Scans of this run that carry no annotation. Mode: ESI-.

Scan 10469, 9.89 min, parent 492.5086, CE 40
m/z 295.2643 (100%); 296.2670 (5%).

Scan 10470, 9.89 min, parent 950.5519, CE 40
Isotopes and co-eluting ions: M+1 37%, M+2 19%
m/z 78.9578 (9%); 218.7697 (5%); 267.2328 (60%); 295.2639 (100%); 296.2666 (4%); 435.2509 (25%); 492.3093 (50%); 950.5534 (11%).

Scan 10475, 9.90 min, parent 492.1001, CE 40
m/z 295.2641 (100%).

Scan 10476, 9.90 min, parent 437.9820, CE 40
m/z 78.9577 (7%); 267.2328 (54%); 268.2363 (52%); 269.2392 (100%); 270.2423 (9%).

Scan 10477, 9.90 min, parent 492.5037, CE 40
m/z 295.2643 (100%); 296.2672 (7%).

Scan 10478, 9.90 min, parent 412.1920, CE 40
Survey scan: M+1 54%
m/z 99.9245 (97%); 115.9195 (17%); 116.9271 (8%); 155.9510 (39%); 255.2318 (15%); 412.1916 (100%).

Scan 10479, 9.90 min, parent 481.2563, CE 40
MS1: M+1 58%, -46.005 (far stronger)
m/z 78.9579 (24%); 152.9947 (35%); 218.7544 (10%); 218.7754 (7%); 253.2171 (100%); 254.2219 (4%); 255.2331 (36%); 256.2363 (46%); 267.2340 (10%).

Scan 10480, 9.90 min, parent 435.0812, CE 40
m/z 267.2330 (100%).

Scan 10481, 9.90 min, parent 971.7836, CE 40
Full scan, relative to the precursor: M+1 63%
m/z 78.9578 (11%); 267.2328 (100%); 267.2655 (5%); 268.2366 (4%); 435.2514 (54%).

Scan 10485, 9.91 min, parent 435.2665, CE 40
m/z 78.9578 (5%); 267.2332 (100%); 268.2364 (5%).

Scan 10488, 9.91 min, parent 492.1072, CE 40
m/z 295.2641 (100%).

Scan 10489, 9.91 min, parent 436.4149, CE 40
m/z 78.9578 (6%); 110.9840 (5%); 267.2328 (26%); 268.2365 (100%).

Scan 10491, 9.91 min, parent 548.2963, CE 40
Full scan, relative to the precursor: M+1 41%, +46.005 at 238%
m/z 78.9578 (40%); 96.9684 (5%); 152.9947 (54%); 217.9797 (5%); 218.0147 (12%); 255.2327 (100%); 267.2325 (10%); 292.0591 (19%); 295.2652 (5%); 548.2991 (75%).

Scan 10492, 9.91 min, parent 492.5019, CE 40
m/z 78.9578 (4%); 295.2642 (100%); 296.2673 (6%).

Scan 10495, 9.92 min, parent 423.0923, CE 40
m/z 255.2331 (100%).

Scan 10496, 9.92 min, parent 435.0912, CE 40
m/z 78.9578 (5%); 110.9840 (4%); 167.0105 (4%); 267.2331 (100%).

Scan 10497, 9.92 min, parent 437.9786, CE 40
m/z 78.9578 (8%); 110.9839 (6%); 167.0103 (4%); 267.2329 (51%); 268.2364 (49%); 269.2393 (100%); 270.2423 (8%).

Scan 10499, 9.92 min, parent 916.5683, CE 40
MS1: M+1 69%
m/z 78.9577 (8%); 255.2326 (40%); 295.2638 (100%); 296.2672 (5%); 423.2512 (19%); 492.3091 (66%).

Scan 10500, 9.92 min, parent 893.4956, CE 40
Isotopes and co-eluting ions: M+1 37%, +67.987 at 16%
m/z 78.9578 (9%); 110.9840 (5%); 167.0104 (4%); 267.2329 (100%); 435.2513 (49%); 893.4949 (7%).

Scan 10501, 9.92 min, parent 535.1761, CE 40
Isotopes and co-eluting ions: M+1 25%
m/z 78.9578 (54%); 99.9247 (12%); 110.9838 (6%); 115.9193 (13%); 116.9274 (13%); 152.9944 (14%); 178.8833 (27%); 179.8911 (24%); 180.8995 (10%); 193.9071 (35%); 194.9146 (15%); 196.8943 (35%); 218.0683 (11%); 218.8409 (5%); 218.8629 (9%); 267.2325 (8%); 297.2905 (7%); 535.1772 (100%).

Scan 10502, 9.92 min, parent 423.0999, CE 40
m/z 255.2336 (100%).

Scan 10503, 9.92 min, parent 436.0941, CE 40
m/z 167.0105 (5%); 267.2336 (100%); 268.2362 (20%).

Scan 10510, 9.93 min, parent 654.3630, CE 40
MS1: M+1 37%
m/z 78.9579 (38%); 140.0105 (5%); 152.9948 (32%); 196.0375 (16%); 267.2330 (9%); 268.2368 (11%); 295.2256 (5%); 295.2639 (100%); 492.3092 (37%); 654.3641 (43%).

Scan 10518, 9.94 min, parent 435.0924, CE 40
m/z 78.9578 (7%); 110.9839 (6%); 167.0105 (6%); 267.2330 (100%).

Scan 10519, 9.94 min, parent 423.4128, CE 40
m/z 255.2331 (100%); 256.2362 (4%).

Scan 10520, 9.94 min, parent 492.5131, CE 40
m/z 295.2642 (100%); 296.2670 (6%).

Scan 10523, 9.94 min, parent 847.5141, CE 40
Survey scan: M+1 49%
m/z 78.9576 (7%); 255.2327 (100%); 255.2638 (4%); 423.2510 (45%).

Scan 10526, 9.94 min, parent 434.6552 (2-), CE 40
m/z 78.9578 (8%); 110.9839 (7%); 167.0104 (7%); 267.2329 (100%).

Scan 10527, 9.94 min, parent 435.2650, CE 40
m/z 78.9578 (8%); 110.9840 (6%); 167.0105 (8%); 267.2331 (100%); 268.2363 (7%).

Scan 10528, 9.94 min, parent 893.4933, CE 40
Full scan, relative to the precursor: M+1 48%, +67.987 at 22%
m/z 78.9578 (10%); 110.9840 (7%); 167.0105 (7%); 267.2331 (100%); 435.2515 (61%); 893.4938 (9%).

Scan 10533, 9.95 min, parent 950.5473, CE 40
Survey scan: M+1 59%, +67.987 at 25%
m/z 78.9577 (10%); 110.9839 (4%); 167.0102 (4%); 267.2328 (54%); 295.2639 (100%); 435.2513 (28%); 492.3094 (53%); 950.5529 (11%).

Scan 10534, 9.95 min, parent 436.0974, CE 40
m/z 78.9578 (6%); 110.9840 (5%); 167.0105 (9%); 267.2338 (100%); 268.2363 (20%).

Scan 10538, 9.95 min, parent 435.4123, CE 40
m/z 78.9578 (8%); 110.9840 (6%); 167.0105 (8%); 267.2332 (100%).

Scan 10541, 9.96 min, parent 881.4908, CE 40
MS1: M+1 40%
m/z 78.9578 (15%); 110.9841 (9%); 167.0101 (8%); 185.0208 (6%); 255.2326 (100%); 267.2327 (88%); 423.2515 (44%); 435.2511 (44%); 881.4907 (15%).

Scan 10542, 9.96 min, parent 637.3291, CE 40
m/z 78.9578 (54%); 96.9684 (7%); 112.9846 (5%); 152.9949 (100%); 153.9987 (5%); 218.7810 (14%); 267.2327 (41%); 268.2370 (6%); 421.2358 (9%); 422.2389 (9%); 435.2517 (15%); 503.2374 (9%); 574.2791 (17%); 576.3164 (7%); 606.3046 (26%).

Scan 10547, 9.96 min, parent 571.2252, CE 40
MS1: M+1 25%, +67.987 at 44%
m/z 78.9578 (10%); 110.9838 (7%); 112.9842 (4%); 167.0105 (11%); 267.2328 (100%); 435.2513 (52%); 503.2375 (25%).

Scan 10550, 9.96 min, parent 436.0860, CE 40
m/z 78.9578 (7%); 110.9840 (6%); 167.0105 (9%); 267.2336 (100%); 268.2362 (20%).

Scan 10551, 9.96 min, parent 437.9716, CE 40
m/z 78.9578 (15%); 110.9839 (10%); 167.0104 (8%); 168.0139 (4%); 169.0149 (4%); 218.7750 (5%); 267.2328 (52%); 268.2363 (49%); 269.2392 (100%); 270.2420 (9%).

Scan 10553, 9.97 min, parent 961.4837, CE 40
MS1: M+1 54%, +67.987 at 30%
m/z 78.9578 (10%); 110.9839 (7%); 167.0104 (10%); 217.7760 (10%); 267.2328 (100%); 268.2358 (4%); 435.2511 (48%); 503.2387 (13%); 893.4914 (9%).

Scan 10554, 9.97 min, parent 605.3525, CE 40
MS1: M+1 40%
m/z 78.9578 (49%); 96.9686 (5%); 152.9947 (100%); 217.7603 (12%); 218.7567 (5%); 267.2323 (10%); 268.2366 (10%); 295.2639 (44%); 407.2234 (5%); 561.3007 (9%); 588.3345 (4%); 605.3589 (36%).

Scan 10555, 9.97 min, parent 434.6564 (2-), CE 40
m/z 167.0105 (8%); 267.2330 (100%).

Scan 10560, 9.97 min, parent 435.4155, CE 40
m/z 78.9578 (8%); 110.9840 (7%); 167.0104 (8%); 267.2332 (100%); 268.2363 (6%).

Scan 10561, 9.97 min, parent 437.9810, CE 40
m/z 78.9578 (15%); 110.9840 (9%); 167.0102 (8%); 169.0147 (5%); 218.2430 (6%); 267.2328 (48%); 268.2363 (50%); 269.2393 (100%); 270.2426 (10%).

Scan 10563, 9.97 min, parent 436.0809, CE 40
m/z 78.9578 (16%); 110.9840 (11%); 167.0105 (11%); 267.2332 (100%); 268.2363 (41%).

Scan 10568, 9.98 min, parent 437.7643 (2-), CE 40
m/z 78.9578 (9%); 110.9839 (9%); 167.0104 (8%); 169.0149 (4%); 267.2329 (54%); 268.2362 (46%); 269.2393 (100%); 270.2423 (6%).

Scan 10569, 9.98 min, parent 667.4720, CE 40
m/z 100.9321 (28%); 115.9194 (100%); 130.9429 (43%); 218.7578 (22%); 218.7843 (40%); 313.2747 (6%).

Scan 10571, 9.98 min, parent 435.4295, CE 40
m/z 78.9578 (8%); 110.9840 (6%); 167.0105 (9%); 267.2332 (100%).

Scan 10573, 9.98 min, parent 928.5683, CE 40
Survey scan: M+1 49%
m/z 78.9578 (11%); 267.2327 (36%); 295.2637 (100%); 435.2514 (25%); 492.3097 (78%).

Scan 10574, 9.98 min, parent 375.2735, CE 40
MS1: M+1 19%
m/z 56.9557 (28%); 102.9555 (100%); 112.9845 (31%); 181.1670 (26%); 182.0082 (26%); 218.7584 (98%); 218.7816 (44%); 225.2835 (36%); 240.7397 (28%).

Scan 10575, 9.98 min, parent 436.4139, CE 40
m/z 78.9578 (11%); 110.9840 (7%); 167.0104 (8%); 267.2329 (27%); 268.2365 (100%).

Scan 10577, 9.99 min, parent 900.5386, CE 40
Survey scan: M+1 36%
m/z 78.9579 (14%); 196.0377 (4%); 267.2327 (100%); 435.2528 (17%); 464.2780 (57%).

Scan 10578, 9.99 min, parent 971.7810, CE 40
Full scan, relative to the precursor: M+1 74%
m/z 78.9579 (16%); 110.9837 (8%); 152.9943 (5%); 167.0105 (8%); 218.7497 (10%); 218.7701 (7%); 267.2327 (100%); 268.2363 (9%); 435.2511 (76%); 436.2530 (9%).

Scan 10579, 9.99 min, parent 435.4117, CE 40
m/z 78.9578 (10%); 110.9840 (7%); 167.0105 (9%); 267.2332 (100%).

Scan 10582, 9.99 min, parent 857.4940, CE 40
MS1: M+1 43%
m/z 78.9578 (59%); 96.9680 (4%); 110.9841 (5%); 152.9947 (95%); 167.0108 (8%); 218.2407 (25%); 253.2167 (43%); 267.2328 (70%); 421.2357 (100%); 435.2513 (50%).

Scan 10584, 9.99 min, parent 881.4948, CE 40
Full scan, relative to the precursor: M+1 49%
m/z 78.9577 (16%); 110.9838 (11%); 167.0107 (8%); 185.0217 (6%); 255.2327 (100%); 267.2327 (92%); 268.2385 (5%); 423.2512 (45%); 435.2515 (50%); 881.4994 (12%).

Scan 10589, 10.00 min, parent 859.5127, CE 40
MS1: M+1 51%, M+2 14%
m/z 78.9578 (15%); 110.9838 (8%); 152.9945 (4%); 167.0104 (8%); 185.0212 (4%); 255.2328 (100%); 267.2328 (83%); 423.2515 (54%); 435.2514 (68%).

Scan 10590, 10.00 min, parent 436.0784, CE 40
m/z 78.9579 (19%); 110.9841 (13%); 167.0107 (11%); 267.2337 (100%); 268.2366 (38%).

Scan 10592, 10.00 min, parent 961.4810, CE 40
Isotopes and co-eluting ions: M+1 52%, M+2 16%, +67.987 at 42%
m/z 78.9578 (12%); 110.9840 (8%); 167.0104 (11%); 267.2329 (100%); 435.2515 (49%); 503.2397 (13%); 893.4964 (9%).

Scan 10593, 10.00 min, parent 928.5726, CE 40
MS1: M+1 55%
m/z 78.9577 (10%); 167.0103 (4%); 267.2332 (37%); 295.2639 (100%); 435.2516 (19%); 492.3098 (63%).

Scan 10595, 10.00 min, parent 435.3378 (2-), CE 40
m/z 78.9578 (6%); 110.9839 (6%); 167.0105 (9%); 267.2331 (100%); 268.2362 (12%).

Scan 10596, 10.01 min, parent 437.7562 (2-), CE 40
m/z 78.9578 (11%); 110.9840 (8%); 167.0106 (9%); 168.0138 (4%); 169.0147 (5%); 267.2328 (52%); 268.2363 (49%); 269.2393 (100%); 270.2425 (6%).

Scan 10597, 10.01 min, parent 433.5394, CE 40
m/z 78.9579 (9%); 110.9840 (10%); 167.0106 (8%); 267.2328 (100%).

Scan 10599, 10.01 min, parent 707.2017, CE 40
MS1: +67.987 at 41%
m/z 78.9579 (12%); 110.9841 (5%); 112.9844 (40%); 115.9201 (4%); 167.0108 (18%); 180.9717 (4%); 218.1959 (27%); 218.2225 (9%); 267.2329 (100%); 435.2508 (35%); 503.2390 (45%).

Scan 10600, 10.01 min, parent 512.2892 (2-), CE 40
m/z 78.9578 (15%); 152.9945 (31%); 218.1528 (4%); 218.1884 (14%); 218.2293 (6%); 224.8638 (6%); 267.2327 (100%); 267.2654 (5%); 268.2342 (8%); 407.2216 (4%); 512.2880 (22%); 603.3403 (5%); 757.3580 (11%).

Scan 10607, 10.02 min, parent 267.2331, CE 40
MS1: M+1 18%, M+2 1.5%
m/z 66.8066 (1%); 267.2332 (100%).

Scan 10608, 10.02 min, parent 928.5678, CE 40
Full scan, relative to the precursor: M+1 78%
m/z 78.9579 (12%); 167.0105 (6%); 267.2330 (36%); 295.2256 (4%); 295.2637 (100%); 296.2687 (4%); 435.2515 (28%); 492.3097 (73%).

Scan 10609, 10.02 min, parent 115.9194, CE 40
m/z 99.9246 (29%); 100.9245 (1%); 115.9197 (100%).

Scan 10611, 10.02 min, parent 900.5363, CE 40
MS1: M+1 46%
m/z 78.9578 (11%); 196.0368 (5%); 267.2329 (100%); 435.2513 (21%); 464.2770 (55%).

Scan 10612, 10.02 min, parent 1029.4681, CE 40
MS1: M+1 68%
m/z 78.9577 (12%); 110.9839 (6%); 167.0103 (10%); 267.2329 (100%); 268.2373 (5%); 435.2512 (46%); 503.2382 (26%); 893.4924 (7%).

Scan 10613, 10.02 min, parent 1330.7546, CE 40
m/z 110.9840 (7%); 167.0109 (9%); 267.2328 (100%); 268.2356 (31%); 435.2505 (37%); 435.3070 (4%); 436.2530 (19%); 694.6793 (7%); 893.4901 (22%); 894.4956 (28%).

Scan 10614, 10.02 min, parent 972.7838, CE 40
m/z 72.9752 (8%); 78.9578 (15%); 110.9836 (8%); 134.1640 (8%); 152.9950 (9%); 167.0107 (10%); 195.0484 (8%); 218.7445 (34%); 218.7637 (14%); 227.2024 (10%); 267.2330 (100%); 268.2354 (43%); 284.1141 (10%); 386.9762 (9%); 435.2497 (59%); 436.2566 (37%); 694.6456 (9%); 719.7545 (9%).

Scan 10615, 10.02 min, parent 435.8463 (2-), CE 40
m/z 78.9578 (7%); 110.9840 (7%); 167.0105 (10%); 267.2332 (100%); 268.2361 (13%).

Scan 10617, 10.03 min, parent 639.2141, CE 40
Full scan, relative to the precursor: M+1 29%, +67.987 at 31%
m/z 78.9578 (19%); 110.9840 (7%); 112.9844 (16%); 152.9946 (12%); 167.0106 (11%); 267.2328 (100%); 268.2364 (4%); 435.2513 (49%); 503.2383 (28%).

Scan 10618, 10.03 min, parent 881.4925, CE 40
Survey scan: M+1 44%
m/z 78.9578 (14%); 110.9842 (11%); 167.0106 (8%); 185.0209 (5%); 218.7483 (7%); 218.7688 (6%); 255.2328 (100%); 267.2325 (85%); 423.2513 (49%); 435.2510 (53%); 881.5005 (12%).

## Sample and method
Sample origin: Edwardsiella tarda
Mass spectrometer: Agilent 6470A
Run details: time: 5 h; medium: M9 minimal medium; strain: ATCC 15947; treatment: control (no arginine); material: Bacterial cells; sample source: Wild-type
Study: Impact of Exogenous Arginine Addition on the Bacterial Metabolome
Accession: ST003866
